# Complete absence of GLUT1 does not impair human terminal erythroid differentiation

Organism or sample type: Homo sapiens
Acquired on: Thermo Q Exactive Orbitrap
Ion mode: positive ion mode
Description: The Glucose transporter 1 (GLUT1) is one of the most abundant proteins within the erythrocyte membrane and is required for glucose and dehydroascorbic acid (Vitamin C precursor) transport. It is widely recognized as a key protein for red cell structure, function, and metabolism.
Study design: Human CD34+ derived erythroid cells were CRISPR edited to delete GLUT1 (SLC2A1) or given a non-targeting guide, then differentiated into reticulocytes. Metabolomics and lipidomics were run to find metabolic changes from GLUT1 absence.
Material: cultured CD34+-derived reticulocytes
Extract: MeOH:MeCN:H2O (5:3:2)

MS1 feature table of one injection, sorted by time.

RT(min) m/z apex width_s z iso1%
2.02 221.117 3.6e4 2 - -
2.02 349.161 2.0e4 2 - -
2.02 239.200 2.0e4 4 - -
2.03 107.050 2.1e5 2 - -
2.03 313.237 2.0e5 2 1 23
2.03 379.245 1.8e5 4 - -
2.03 450.357 1.4e5 2 1 29
2.03 442.316 1.3e5 2 - -
2.03 412.342 9.5e4 2 - -
2.03 812.670 7.6e4 11 - -
2.03 219.175 7.4e4 2 - -
2.03 85.077 6.4e4 3 - -
2.03 705.590 6.2e4 11 1 42
2.03 246.606 6.1e4 2 - -
2.03 149.060 5.5e4 1 - -
2.03 369.203 5.3e4 2 - -
2.03 858.581 5.2e4 4 1 55
2.03 477.198 5.1e4 2 - -
2.03 703.574 4.8e4 14 - -
2.03 346.331 4.3e4 2 - -
2.03 615.956 4.2e4 3 - -
2.03 575.028 3.7e4 2 - -
2.03 125.000 3.3e4 12 - -
2.03 590.057 3.2e4 2 - -
2.03 729.417 3.1e4 2 - -
2.03 287.313 3.0e4 4 - -
2.03 754.572 3.0e4 15 - -
2.03 732.609 2.9e4 9 - -
2.03 185.153 2.8e4 3 - -
2.03 772.583 2.6e4 11 - -
2.03 351.214 2.3e4 12 - -
2.03 673.527 2.1e4 6 - -
2.03 837.682 2.0e4 10 - -
2.03 738.506 1.7e4 5 - -
2.03 616.458 1.5e4 3 - -
2.03 823.638 1.4e4 3 - -
2.03 778.574 1.4e4 27 - -
2.03 752.557 1.4e4 18 - -
2.04 746.604 1.6e5 12 1 51
2.04 734.569 1.3e5 13 - -
2.04 395.242 9.8e4 2 1 26
2.04 423.235 8.5e4 2 - -
2.04 836.599 8.3e4 5 1 48
2.04 573.031 7.5e4 2 - -
2.04 417.224 7.3e4 2 - -
2.04 785.651 6.4e4 11 1 45
2.04 790.535 5.2e4 12 1 57
2.04 418.279 4.5e4 2 - -
2.04 97.077 3.9e4 4 - -
2.04 774.634 3.9e4 12 1 50
2.04 773.623 3.4e4 9 - -
2.04 636.422 3.3e4 3 - -
2.04 487.227 3.0e4 2 - -
2.04 181.122 2.9e4 2 - -
2.04 356.352 2.2e4 2 - -
2.04 747.572 1.6e4 7 - -
2.04 247.130 6.3e4 2 - -
2.04 411.237 5.4e4 2 - -
2.04 309.169 3.7e4 2 - -
2.04 422.323 3.4e4 2 - -
2.04 265.179 2.8e4 4 - -
2.04 150.037 2.6e4 2 - -
2.04 255.231 2.4e4 4 - -
2.04 431.067 2.0e4 2 - -
2.04 440.358 1.2e4 3 - -
2.05 198.185 2.3e5 2 - -
2.05 184.073 1.7e5 15 - -
2.05 255.122 1.5e5 2 - -
2.05 293.174 1.4e5 3 1 15
2.05 788.614 1.3e5 15 1 43
2.05 356.243 1.3e5 2 1 26
2.05 237.112 1.2e5 2 - -
2.05 349.141 8.3e4 2 - -
2.05 314.341 8.2e4 2 - -
2.05 327.008 7.7e4 2 - -
2.05 209.117 7.5e4 2 - -
2.05 476.373 4.9e4 2 - -
2.05 502.291 4.7e4 3 - -
2.05 813.679 4.3e4 10 - -
2.05 277.201 3.5e4 5 - -
2.05 289.673 3.5e4 4 - -
2.05 480.212 3.0e4 2 - -
2.05 312.326 2.2e4 2 - -
2.05 745.592 2.0e4 9 - -
2.05 283.190 1.8e4 6 - -
2.05 736.575 1.6e4 13 - -
2.05 268.299 1.4e4 4 - -
2.05 732.554 1.4e4 8 - -
2.05 703.545 1.4e4 41 - -
2.05 815.697 1.3e4 7 - -
2.05 263.162 8.9e3 3 - -
2.06 524.371 2.4e5 4 1 32
2.06 298.310 1.3e5 4 1 24
2.06 393.308 1.0e5 2 1 25
2.06 765.525 8.1e4 15 - -
2.06 593.441 8.0e4 4 2 76
2.06 772.620 7.2e4 9 - -
2.06 269.128 6.4e4 3 - -
2.06 823.658 6.2e4 2 1 62
2.06 797.623 5.4e4 10 - -
2.06 299.183 5.3e4 5 - -
2.06 73.066 4.3e4 1 - -
2.06 423.323 4.2e4 2 - -
2.06 822.635 4.0e4 9 - -
2.06 381.329 3.2e4 14 - -
2.06 813.616 2.4e4 18 - -
2.06 820.618 2.3e4 10 1 67
2.06 322.258 2.2e4 15 - -
2.06 464.350 2.2e4 2 - -
2.06 294.227 1.9e4 8 - -
2.06 595.919 1.8e4 2 2 74
2.06 782.603 1.6e4 9 - -
2.06 241.180 1.3e4 3 - -
2.06 239.163 1.2e4 3 - -
2.06 169.122 1.0e4 3 - -
2.07 286.310 1.5e5 4 - -
2.07 235.133 5.3e4 2 - -
2.07 315.156 3.2e4 2 - -
2.07 372.347 1.9e4 2 - -
2.07 414.357 1.3e5 3 1 31
2.07 295.190 1.2e5 2 - -
2.07 413.073 1.0e5 2 - -
2.07 373.080 8.4e4 3 - -
2.07 391.091 6.7e4 2 - -
2.07 436.148 4.1e4 3 - -
2.07 452.373 4.0e4 3 - -
2.07 269.174 3.3e4 3 - -
2.08 284.331 1.5e5 3 1 22
2.08 199.169 5.3e4 5 - -
2.08 678.469 5.0e4 5 1 42
2.08 297.242 4.1e4 14 - -
2.08 172.169 3.8e4 2 - -
2.08 271.188 3.2e4 2 - -
2.08 594.412 3.1e4 5 - -
2.08 321.167 2.8e4 2 - -
2.08 255.195 1.3e4 6 - -
2.08 350.289 1.2e4 4 - -
2.08 181.159 8.6e3 2 - -
2.09 327.337 2.2e5 3 1 24
2.09 571.428 1.1e5 3 2 65
2.09 251.164 1.0e5 2 - -
2.09 90.977 5.6e4 4 - -
2.09 342.336 4.7e4 3 - -
2.09 482.359 3.3e4 7 1 29
2.09 373.295 2.5e4 2 - -
2.09 310.310 1.4e4 3 - -
2.09 158.964 1.3e4 2 - -
2.09 226.951 1.3e4 3 - -
2.09 498.399 1.2e4 5 - -
2.09 344.269 9.6e3 4 - -
2.10 179.107 1.4e5 2 - -
2.10 440.409 1.1e5 3 1 29
2.10 413.287 7.4e4 3 - -
2.10 256.227 6.8e4 3 - -
2.10 279.193 2.4e4 3 - -
2.10 409.350 1.9e4 2 - -
2.10 410.347 1.7e4 3 - -
2.10 573.906 1.7e4 3 - -
2.10 183.174 1.7e4 6 - -
2.10 201.185 1.4e4 2 - -
2.10 425.355 1.0e4 9 - -
2.11 329.149 3.8e4 2 - -
2.11 383.258 3.6e4 7 - -
2.11 368.352 2.7e4 3 - -
2.11 454.373 1.7e4 5 - -
2.11 542.425 7.1e3 4 - -
2.12 107.050 2.3e5 2 - -
2.12 601.347 1.9e5 2 1 39
2.12 768.587 1.6e5 3 1 43
2.12 309.326 1.5e5 4 1 25
2.12 806.566 1.1e5 2 1 55
2.12 816.587 9.0e4 3 1 58
2.12 546.352 9.0e4 5 1 28
2.12 756.551 8.9e4 2 1 45
2.12 818.602 8.8e4 3 1 58
2.12 149.060 7.2e4 3 - -
2.12 212.201 6.8e4 2 - -
2.12 269.128 5.8e4 3 - -
2.12 798.540 4.1e4 3 1 40
2.12 700.452 4.1e4 4 1 43
2.12 335.219 4.0e4 5 - -
2.12 790.570 4.0e4 2 - -
2.12 205.122 3.9e4 2 - -
2.12 623.329 3.9e4 2 - -
2.12 374.141 3.8e4 2 - -
2.12 833.647 3.8e4 9 1 44
2.12 766.571 3.4e4 3 - -
2.12 381.243 3.4e4 7 - -
2.12 504.342 3.3e4 3 - -
2.12 616.394 3.2e4 2 - -
2.12 341.250 3.1e4 10 - -
2.12 327.271 2.8e4 12 - -
2.12 796.581 2.7e4 13 - -
2.12 339.133 2.7e4 3 - -
2.12 844.617 2.5e4 4 - -
2.12 792.586 2.4e4 3 - -
2.12 374.362 2.2e4 3 - -
2.12 794.566 2.1e4 4 1 74
2.12 367.264 2.0e4 3 - -
2.12 312.217 1.7e4 2 - -
2.12 771.606 1.5e4 15 - -
2.12 848.558 1.5e4 4 - -
2.12 349.295 1.4e4 5 - -
2.12 824.555 1.3e4 7 - -
2.12 841.529 1.2e4 3 - -
2.12 727.572 1.2e4 3 - -
2.12 327.251 1.2e4 2 - -
2.12 505.086 1.2e4 2 - -
2.12 830.552 1.1e4 3 - -
2.12 808.075 1.1e4 6 - -
2.12 330.264 1.1e4 4 - -
2.12 838.632 1.1e4 3 - -
2.12 783.067 1.0e4 4 - -
2.12 415.303 9.9e3 3 - -
2.12 371.277 9.8e3 5 - -
2.12 251.200 9.3e3 6 - -
2.12 724.524 9.1e3 6 - -
2.13 179.093 1.5e5 6 - -
2.13 248.059 1.0e5 2 - -
2.13 277.179 8.2e4 3 - -
2.13 207.032 7.6e4 2 - -
2.13 283.048 7.4e4 2 - -
2.13 323.077 5.2e4 2 - -
2.13 317.172 5.0e4 3 - -
2.13 221.117 3.9e4 2 - -
2.13 136.087 3.5e4 8 - -
2.13 137.082 3.3e4 9 - -
2.13 239.128 2.9e4 2 - -
2.13 138.066 2.7e4 10 - -
2.13 124.051 2.7e4 8 - -
2.13 161.082 2.3e4 8 - -
2.13 241.141 2.2e4 3 - -
2.13 104.107 1.7e4 7 - -
2.13 452.358 1.4e4 4 - -
2.13 197.103 1.3e4 3 - -
2.13 175.098 1.2e4 3 - -
2.13 135.067 8.8e3 7 - -
2.13 299.061 1.8e5 2 - -
2.13 315.093 1.1e5 2 - -
2.13 332.119 1.1e5 2 - -
2.13 282.051 9.0e4 2 - -
2.13 122.072 8.2e4 5 - -
2.13 170.096 8.2e4 2 - -
2.13 307.188 7.2e4 3 - -
2.13 302.232 6.7e4 3 - -
2.13 285.206 4.8e4 3 - -
2.13 284.295 4.4e4 4 - -
2.13 526.293 2.6e4 3 - -
2.13 209.154 2.6e4 6 - -
2.13 450.355 2.2e4 3 - -
2.13 408.331 2.0e4 5 - -
2.13 135.079 1.6e4 8 - -
2.13 217.162 1.6e4 3 - -
2.13 364.305 1.5e4 3 - -
2.13 108.056 1.2e4 10 - -
2.14 140.082 2.4e5 9 1 6
2.14 100.064 2.3e5 10 - -
2.14 360.362 2.2e5 4 1 27
2.14 99.056 2.1e5 6 - -
2.14 72.069 1.4e5 10 - -
2.14 549.415 1.0e5 4 2 57
2.14 98.072 7.2e4 4 - -
2.14 163.098 5.7e4 8 - -
2.14 213.185 3.7e4 4 - -
2.14 420.331 3.7e4 2 - -
2.14 71.061 3.3e4 6 - -
2.14 376.305 3.2e4 2 - -
2.14 68.050 3.1e4 5 - -
2.14 96.056 2.9e4 5 - -
2.14 191.179 2.5e4 3 - -
2.14 551.893 2.2e4 3 2 69
2.15 339.250 9.9e4 2 - -
2.15 281.247 8.9e4 7 1 23
2.15 87.092 5.3e4 4 - -
2.15 391.146 3.8e4 5 - -
2.15 301.154 2.9e4 2 - -
2.15 128.118 2.6e4 5 - -
2.15 454.389 1.7e4 3 - -
2.15 393.320 1.2e4 4 - -
2.15 379.151 1.1e4 3 - -
2.16 195.102 2.3e5 2 - -
2.16 487.091 2.3e5 3 1 41
2.16 447.099 2.0e5 4 1 38
2.16 85.077 1.6e5 4 - -
2.16 465.110 1.3e5 2 1 44
2.16 429.088 1.3e5 4 1 40
2.16 167.070 1.1e5 2 - -
2.16 510.167 8.8e4 3 1 42
2.16 482.136 8.6e4 2 1 36
2.16 111.092 6.4e4 4 - -
2.16 126.103 5.1e4 8 - -
2.16 503.065 4.0e4 2 - -
2.16 110.072 3.3e4 8 - -
2.16 153.113 3.0e4 14 - -
2.16 225.043 2.7e4 3 - -
2.16 237.185 2.3e4 5 - -
2.16 342.373 2.2e4 3 - -
2.16 305.232 1.8e4 12 - -
2.16 424.363 1.7e4 5 - -
2.16 197.190 1.6e4 5 - -
2.16 430.389 1.5e4 2 - -
2.16 134.071 1.4e4 8 - -
2.16 356.069 1.4e4 3 - -
2.16 369.384 1.3e4 6 - -
2.16 149.082 1.2e4 6 - -
2.16 797.586 1.2e4 9 - -
2.16 314.269 1.1e4 11 - -
2.16 180.096 1.1e4 7 - -
2.16 154.097 1.1e4 5 - -
2.16 512.416 1.0e4 6 - -
2.16 747.572 8.1e3 4 - -
2.17 182.009 2.1e5 2 - -
2.17 82.053 3.8e4 7 - -
2.17 233.154 1.7e4 5 - -
2.17 138.103 1.7e4 13 - -
2.17 120.056 1.7e4 8 - -
2.17 305.245 1.5e4 25 - -
2.17 277.216 1.2e4 7 - -
2.17 782.601 1.1e4 6 - -
2.17 174.128 9.7e3 7 - -
2.17 363.310 9.2e3 4 - -
2.17 213.146 7.5e3 5 - -
2.17 325.235 7.0e3 3 - -
2.18 527.402 1.2e5 4 2 67
2.18 327.214 4.9e4 7 1 16
2.18 529.880 3.4e4 4 2 69
2.18 281.165 3.0e4 3 - -
2.18 321.204 9.9e3 2 - -
2.18 350.290 9.4e3 3 - -
2.18 385.292 7.5e3 3 - -
2.19 502.292 2.4e5 3 1 25
2.19 524.274 8.1e4 3 - -
2.19 255.232 6.3e4 3 - -
2.19 533.431 4.3e4 3 1 34
2.19 237.221 3.9e4 2 - -
2.19 317.207 3.6e4 4 - -
2.19 227.200 3.1e4 6 - -
2.19 319.224 2.9e4 17 - -
2.19 279.232 2.8e4 21 - -
2.19 546.256 1.9e4 3 - -
2.19 613.334 1.7e4 3 - -
2.19 342.300 1.6e4 10 - -
2.19 186.185 1.3e4 2 - -
2.19 450.095 1.3e4 3 - -
2.19 400.378 1.3e4 3 - -
2.19 422.347 1.1e4 4 - -
2.19 403.241 9.4e3 10 - -
2.19 380.256 1.6e5 25 1 21
2.19 197.151 4.0e4 2 - -
2.19 419.288 2.4e4 2 - -
2.19 111.117 1.2e4 3 - -
2.19 728.555 1.1e4 50 - -
2.19 179.143 1.0e4 8 - -
2.19 378.321 9.7e3 2 - -
2.20 505.389 1.2e5 3 2 58
2.20 293.208 7.7e4 3 - -
2.20 253.216 5.2e4 3 - -
2.20 73.066 4.6e4 2 - -
2.20 492.404 4.2e4 3 1 37
2.20 507.867 4.2e4 3 2 52
2.20 514.395 3.5e4 2 - -
2.20 315.190 2.5e4 3 - -
2.20 424.219 1.8e4 18 - -
2.20 95.086 1.1e4 5 - -
2.21 221.154 1.6e5 2 - -
2.21 165.091 1.4e5 2 - -
2.21 545.310 7.6e4 2 - -
2.21 470.368 6.2e4 2 - -
2.21 271.226 4.7e4 3 - -
2.21 727.402 4.4e4 3 - -
2.21 225.221 1.3e4 2 - -
2.21 371.315 7.1e3 3 - -
2.22 289.154 1.5e5 2 - -
2.22 312.326 1.2e5 3 1 25
2.22 211.109 9.5e4 1 - -
2.22 98.985 9.1e4 2 - -
2.22 382.316 6.5e4 2 - -
2.22 426.342 6.2e4 2 - -
2.22 402.238 4.7e4 19 - -
2.22 387.271 3.5e4 2 - -
2.22 155.047 3.0e4 2 - -
2.22 203.143 1.4e4 3 - -
2.22 370.368 1.1e4 3 - -
2.23 448.363 1.1e5 3 1 25
2.23 417.345 1.0e5 2 - -
2.23 474.281 8.5e4 1 - -
2.23 492.389 6.4e4 2 - -
2.23 235.169 6.3e4 2 - -
2.23 335.219 5.6e4 3 - -
2.23 198.185 5.3e4 2 - -
2.23 404.337 4.6e4 2 - -
2.23 528.308 3.5e4 3 - -
2.23 485.854 3.3e4 3 2 45
2.23 409.292 3.0e4 2 - -
2.23 219.211 3.0e4 3 - -
2.23 151.096 2.7e4 3 - -
2.23 125.082 1.1e4 8 - -
2.23 408.368 7.4e3 4 - -
2.24 293.174 1.2e5 2 - -
2.24 330.263 4.2e4 3 - -
